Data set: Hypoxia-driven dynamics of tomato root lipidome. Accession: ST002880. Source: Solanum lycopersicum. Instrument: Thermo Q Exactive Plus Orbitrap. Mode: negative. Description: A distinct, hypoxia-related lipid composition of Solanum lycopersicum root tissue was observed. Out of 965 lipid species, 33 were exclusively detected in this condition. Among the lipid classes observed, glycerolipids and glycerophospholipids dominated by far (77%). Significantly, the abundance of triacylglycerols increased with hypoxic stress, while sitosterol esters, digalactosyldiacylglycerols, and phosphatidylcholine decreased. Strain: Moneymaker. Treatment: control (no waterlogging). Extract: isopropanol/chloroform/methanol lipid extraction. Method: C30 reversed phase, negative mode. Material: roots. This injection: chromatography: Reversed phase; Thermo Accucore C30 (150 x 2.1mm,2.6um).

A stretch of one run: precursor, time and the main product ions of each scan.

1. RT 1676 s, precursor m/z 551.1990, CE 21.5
| m/z | rel. int. |
|---|---|
| 68.9942 | 10 |
| 112.9842 | 100 |

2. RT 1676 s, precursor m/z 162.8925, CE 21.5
| m/z | rel. int. |
|---|---|
| 103.9142 | 1 |
| 118.9230 | 1 |
| 118.9917 | 2 |
| 119.0495 | 2 |
| 153.0379 | 1 |
| 162.8926 | 100 |

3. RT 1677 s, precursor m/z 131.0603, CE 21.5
| m/z | rel. int. |
|---|---|
| 52.9878 | 3 |
| 85.0645 | 5 |
| 87.0438 | 18 |
| 99.9245 | 6 |
| 113.0230 | 4 |
| 113.9250 | 15 |
| 131.0604 | 100 |

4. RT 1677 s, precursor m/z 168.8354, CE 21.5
| m/z | rel. int. |
|---|---|
| 71.0488 | 1 |
| 97.0645 | 1 |
| 100.9660 | 1 |
| 125.0596 | 1 |
| 125.0957 | 6 |
| 134.8639 | 1 |
| 168.8353 | 100 |

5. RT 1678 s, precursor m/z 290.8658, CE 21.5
| m/z | rel. int. |
|---|---|
| 112.9843 | 8 |
| 164.8882 | 12 |
| 258.8758 | 100 |
| 290.8669 | 3 |

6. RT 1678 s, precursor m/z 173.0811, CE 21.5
| m/z | rel. int. |
|---|---|
| 59.0123 | 7 |
| 61.9869 | 4 |
| 78.9530 | 10 |
| 99.9241 | 4 |
| 100.9663 | 7 |
| 111.0802 | 49 |
| 112.9846 | 10 |
| 127.1114 | 6 |
| 128.9385 | 5 |
| 129.0538 | 5 |
| 129.0909 | 6 |
| 129.8780 | 29 |
| 129.9344 | 4 |
| 155.8858 | 8 |
| 156.8943 | 11 |
| 173.0811 | 100 |

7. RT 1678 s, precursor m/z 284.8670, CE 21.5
| m/z | rel. int. |
|---|---|
| 112.9841 | 7 |
| 158.8894 | 10 |
| 223.0271 | 5 |
| 252.8769 | 100 |
| 284.8679 | 4 |

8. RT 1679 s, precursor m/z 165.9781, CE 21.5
| m/z | rel. int. |
|---|---|
| 57.9744 | 1 |
| 134.0057 | 1 |
| 165.9780 | 100 |

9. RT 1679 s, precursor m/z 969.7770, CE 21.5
| m/z | rel. int. |
|---|---|
| 67.9931 | 21 |
| 70.0306 | 85 |
| 70.0350 | 100 |
| 175.8156 | 20 |
| 205.0996 | 19 |
| 367.3586 | 41 |
| 398.1910 | 22 |
| 472.1132 | 22 |
| 721.7717 | 22 |
| 774.1089 | 24 |

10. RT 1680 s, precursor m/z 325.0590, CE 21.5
| m/z | rel. int. |
|---|---|
| 161.0166 | 1 |
| 162.0246 | 32 |
| 163.0325 | 17 |
| 325.0588 | 100 |

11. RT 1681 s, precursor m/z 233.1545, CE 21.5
| m/z | rel. int. |
|---|---|
| 100.9242 | 2 |
| 112.9839 | 3 |
| 116.9193 | 1 |
| 138.9986 | 7 |
| 144.9504 | 1 |
| 157.8837 | 2 |
| 158.8827 | 1 |
| 159.8919 | 1 |
| 188.9424 | 5 |
| 189.9400 | 1 |
| 200.8648 | 2 |
| 200.9388 | 4 |
| 201.9393 | 4 |
| 216.0740 | 1 |
| 219.2377 | 2 |
| 233.1536 | 100 |

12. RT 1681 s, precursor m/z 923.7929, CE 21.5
| m/z | rel. int. |
|---|---|
| 73.0090 | 86 |
| 186.8344 | 100 |
| 334.8940 | 87 |
| 344.9299 | 88 |
| 494.3227 | 98 |

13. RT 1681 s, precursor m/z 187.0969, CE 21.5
| m/z | rel. int. |
|---|---|
| 70.9601 | 7 |
| 99.9244 | 3 |
| 115.9191 | 4 |
| 116.9273 | 3 |
| 125.0959 | 27 |
| 142.8971 | 52 |
| 143.8978 | 66 |
| 158.8920 | 76 |
| 159.8929 | 100 |
| 187.0969 | 58 |

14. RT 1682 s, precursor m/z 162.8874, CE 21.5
| m/z | rel. int. |
|---|---|
| 91.0205 | 34 |
| 118.9913 | 92 |
| 119.0127 | 44 |
| 119.0492 | 100 |
| 129.0989 | 29 |
| 145.8899 | 33 |

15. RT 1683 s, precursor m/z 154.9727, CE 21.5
| m/z | rel. int. |
|---|---|
| 58.9899 | 12 |
| 60.9856 | 27 |
| 68.9942 | 19 |
| 112.9842 | 100 |

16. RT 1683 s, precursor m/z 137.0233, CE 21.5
| m/z | rel. int. |
|---|---|
| 93.0331 | 100 |
| 108.0204 | 15 |
| 120.9302 | 16 |
| 137.0232 | 100 |

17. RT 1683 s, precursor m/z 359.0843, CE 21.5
| m/z | rel. int. |
|---|---|
| 91.0206 | 100 |
| 112.9841 | 26 |
| 187.2104 | 12 |
| 209.9877 | 10 |
| 303.7787 | 12 |

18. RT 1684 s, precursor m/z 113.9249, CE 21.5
| m/z | rel. int. |
|---|---|
| 59.0486 | 4 |
| 68.9943 | 100 |
| 69.9976 | 80 |
| 97.9299 | 7 |
| 113.9249 | 60 |

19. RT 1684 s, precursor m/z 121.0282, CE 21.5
| m/z | rel. int. |
|---|---|
| 70.8770 | 4 |
| 121.0282 | 100 |

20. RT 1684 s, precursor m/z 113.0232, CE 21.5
| m/z | rel. int. |
|---|---|
| 68.9943 | 100 |

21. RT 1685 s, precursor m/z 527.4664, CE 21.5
| m/z | rel. int. |
|---|---|
| 91.0206 | 5 |
| 131.0892 | 3 |
| 138.8551 | 3 |
| 154.8202 | 2 |
| 250.9395 | 3 |
| 394.4859 | 2 |
| 403.0342 | 3 |
| 416.1313 | 3 |
| 435.4207 | 5 |
| 527.4662 | 100 |

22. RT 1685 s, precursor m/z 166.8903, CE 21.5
| m/z | rel. int. |
|---|---|
| 103.8604 | 2 |
| 124.9902 | 2 |
| 132.8668 | 4 |
| 151.0054 | 5 |
| 166.8902 | 100 |

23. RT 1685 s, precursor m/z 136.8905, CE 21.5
| m/z | rel. int. |
|---|---|
| 68.9903 | 56 |
| 93.0331 | 35 |
| 120.9298 | 3 |
| 136.8906 | 100 |

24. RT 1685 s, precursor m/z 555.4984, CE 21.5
| m/z | rel. int. |
|---|---|
| 65.0906 | 4 |
| 91.0206 | 5 |
| 112.9843 | 6 |
| 139.0233 | 5 |
| 173.1084 | 5 |
| 247.2747 | 5 |
| 341.7141 | 5 |
| 360.7154 | 5 |
| 441.3025 | 5 |
| 466.5441 | 5 |
| 491.4332 | 6 |
| 513.4595 | 6 |
| 555.4975 | 100 |

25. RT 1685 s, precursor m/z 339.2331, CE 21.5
| m/z | rel. int. |
|---|---|
| 163.1115 | 4 |
| 339.2331 | 100 |

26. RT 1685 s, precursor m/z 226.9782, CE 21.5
| m/z | rel. int. |
|---|---|
| 68.9943 | 7 |
| 112.9842 | 100 |

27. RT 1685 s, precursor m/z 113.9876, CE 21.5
| m/z | rel. int. |
|---|---|
| 59.0487 | 5 |
| 68.9943 | 100 |
| 69.9976 | 79 |
| 70.0901 | 17 |
| 97.9298 | 9 |
| 113.9876 | 19 |

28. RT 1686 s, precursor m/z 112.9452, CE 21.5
| m/z | rel. int. |
|---|---|
| 68.9942 | 100 |

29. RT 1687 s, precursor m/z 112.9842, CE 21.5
| m/z | rel. int. |
|---|---|
| 68.9943 | 100 |
| 112.9842 | 10 |

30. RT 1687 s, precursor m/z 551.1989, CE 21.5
| m/z | rel. int. |
|---|---|
| 68.9943 | 11 |
| 112.9842 | 100 |
